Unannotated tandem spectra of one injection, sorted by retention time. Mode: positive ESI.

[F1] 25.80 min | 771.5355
mass	height
221.245	27
265.296	60
267.263	16
309.284	45
313.337	69
353.376	52
357.256	75
358.429	18
397.416	31
441.388	25
459.414	15
485.467	18
507.526	16
547.481	100
548.492	16
595.563	22
639.480	17
665.421	23
683.476	66
684.532	17
727.578	45
728.602	16

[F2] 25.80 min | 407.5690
mass	height
360.364	100
361.422	25

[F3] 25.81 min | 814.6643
mass	height
177.063	3
221.213	2
247.044	16
265.145	3
269.131	5
309.237	5
339.357	4
353.161	5
383.298	5
397.366	3
430.883	2
485.345	2
537.445	3
541.332	12
547.417	9
709.752	3
753.722	3
795.536	40
796.838	25
797.694	100
798.762	32
812.489	4

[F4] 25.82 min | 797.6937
mass	height
177.209	27
221.270	18
223.128	11
265.272	31
275.293	14
293.343	11
309.255	37
337.284	12
339.263	20
353.387	24
383.302	35
397.304	14
459.473	10
533.603	13
547.496	100
548.527	16
559.381	13
577.518	10
709.613	26
751.774	10
752.831	12
753.595	32

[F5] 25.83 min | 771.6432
mass	height
177.152	33
221.207	32
265.247	52
309.263	39
311.287	11
353.318	45
357.317	87
397.290	26
441.272	21
459.357	11
485.381	12
507.486	20
547.416	100
548.497	17
551.629	10
595.401	11
639.638	13
665.400	11
683.425	73
684.540	15
727.441	41
728.698	23

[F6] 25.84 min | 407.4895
mass	height
360.412	100
361.440	22
362.401	3

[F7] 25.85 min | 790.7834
mass	height
177.180	3
265.126	3
309.317	4
313.288	4
353.262	3
357.290	6
397.300	2
406.416	53
407.459	9
547.382	5
683.514	3
727.651	2
771.532	100
772.633	46
773.626	12
774.614	3

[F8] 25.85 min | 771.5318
mass	height
177.227	57
221.252	36
265.289	32
267.278	14
269.258	16
309.236	46
313.272	69
314.340	13
353.332	43
357.192	100
358.353	14
397.436	42
441.350	17
485.490	13
507.446	23
547.439	80
548.541	21
577.237	17
639.527	16
683.658	67
727.604	40
728.669	25

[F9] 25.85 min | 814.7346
mass	height
177.197	4
221.216	4
247.215	19
265.263	4
268.989	8
309.346	4
339.362	5
353.309	6
383.455	3
441.334	4
537.496	4
538.542	6
541.371	14
542.376	4
543.415	4
547.402	9
753.642	3
795.624	41
796.678	26
797.683	100
798.667	36
812.557	6

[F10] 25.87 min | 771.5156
mass	height
177.173	49
221.196	35
265.289	43
267.260	15
309.242	51
313.263	72
353.363	60
357.292	100
358.241	15
397.327	31
441.383	23
485.419	19
507.455	16
547.495	98
548.488	22
639.518	17
683.547	69
684.650	22
727.417	46
728.564	15
751.384	19
752.447	15

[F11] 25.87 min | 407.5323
mass	height
360.422	100
361.405	26
362.340	4

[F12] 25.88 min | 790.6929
mass	height
177.137	2
265.238	3
309.298	3
313.266	4
353.282	3
357.252	5
397.374	2
406.423	77
407.479	13
547.393	5
727.638	2
771.638	100
772.566	41
773.591	10

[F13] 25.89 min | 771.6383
mass	height
177.219	34
221.225	38
265.225	51
309.240	52
313.207	62
314.324	13
353.342	38
357.246	80
358.328	14
397.434	29
441.365	21
507.620	18
533.352	12
547.441	100
548.585	19
595.490	20
621.378	13
639.741	15
683.594	44
684.505	18
727.643	63
728.536	16

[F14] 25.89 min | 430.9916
mass	height
226.966	16
294.904	18
362.962	100
364.011	6
383.307	3
384.371	3
411.474	3
412.166	8
413.201	5

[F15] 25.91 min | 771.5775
mass	height
177.227	55
221.129	36
265.313	42
309.231	50
313.228	73
353.337	48
355.429	15
357.198	100
358.326	16
397.289	28
441.319	19
463.426	14
485.473	13
507.379	19
529.432	19
547.387	99
548.486	18
683.492	42
684.461	15
727.562	31
751.460	20
752.463	13

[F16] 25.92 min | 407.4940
mass	height
360.388	100
361.406	25
362.305	3

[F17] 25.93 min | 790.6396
mass	height
265.290	2
309.287	3
313.366	3
353.255	2
357.274	4
406.411	100
407.367	17
547.426	4
771.556	79
772.575	38
773.581	9

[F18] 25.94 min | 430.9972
mass	height
226.994	18
295.022	20
362.889	100
363.914	6
366.301	3
383.204	5
384.343	2
412.176	9
413.271	6

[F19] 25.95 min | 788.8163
mass	height
177.201	3
221.238	2
265.230	3
309.304	3
313.241	4
353.188	3
357.232	5
406.441	19
547.347	4
683.675	3
727.751	2
751.493	3
769.514	8
771.585	100
772.646	37

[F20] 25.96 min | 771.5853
mass	height
177.138	35
221.139	44
265.150	52
267.310	19
309.184	46
313.283	87
353.250	45
357.288	100
358.367	16
397.322	42
441.346	36
485.275	24
507.562	18
547.442	92
548.505	22
551.468	22
595.589	17
639.481	16
683.605	58
727.580	66
728.684	17
751.449	45

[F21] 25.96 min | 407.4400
mass	height
360.438	100
361.444	25
362.430	4

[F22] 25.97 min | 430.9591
mass	height
227.004	14
294.909	17
362.875	100
364.023	5
366.323	2
383.251	3
384.266	3
411.699	4
412.316	7
413.277	5

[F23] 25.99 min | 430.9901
mass	height
227.050	14
295.111	16
362.987	100
363.934	6

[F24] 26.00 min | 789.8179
mass	height
357.195	2
406.364	100
407.438	3
547.444	3
771.540	46
772.608	20
773.567	5

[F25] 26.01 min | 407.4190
mass	height
360.400	100

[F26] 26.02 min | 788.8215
mass	height
177.144	3
221.188	3
265.259	4
309.263	4
313.282	5
353.333	3
357.372	5
397.281	3
404.329	4
406.309	36
547.445	6
683.555	2
727.630	2
751.520	4
769.668	10
771.555	100
772.590	41

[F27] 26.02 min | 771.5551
mass	height
177.108	38
221.257	36
265.135	33
267.295	27
309.209	43
311.346	22
313.339	72
353.189	41
357.312	64
397.211	36
441.381	35
485.354	17
507.582	18
529.323	18
547.305	100
548.391	20
683.539	45
684.570	23
727.718	46
751.537	45
752.563	24
753.479	33

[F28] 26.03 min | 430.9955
mass	height
227.004	15
294.995	19
362.958	100
364.087	5
366.342	3
383.245	3
384.367	3
411.446	2
412.159	7
413.182	5

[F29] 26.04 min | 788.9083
mass	height
265.255	3
309.386	4
313.234	4
353.294	4
357.223	6
406.375	87
441.361	2
547.451	8
650.831	2
683.543	2
727.540	3
751.542	4
753.344	3
769.615	11
770.925	11
771.587	100
772.535	44

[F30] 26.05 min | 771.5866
mass	height
177.178	46
265.221	34
309.238	35
313.196	100
314.302	17
353.327	29
357.234	95
358.301	15
397.301	27
441.361	22
459.325	13
485.324	13
507.583	15
547.334	83
548.449	29
683.644	48
684.573	15
727.082	15
727.754	26
728.706	21
751.584	53
752.586	29

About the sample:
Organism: Halococcoides cellulosivorans
Mass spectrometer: LTQ XL
Run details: material: archaeal biomass lipid extract; setting: hypersaline lake isolate
Dataset: Lipidome of archaea From Hypersaline Lakes2
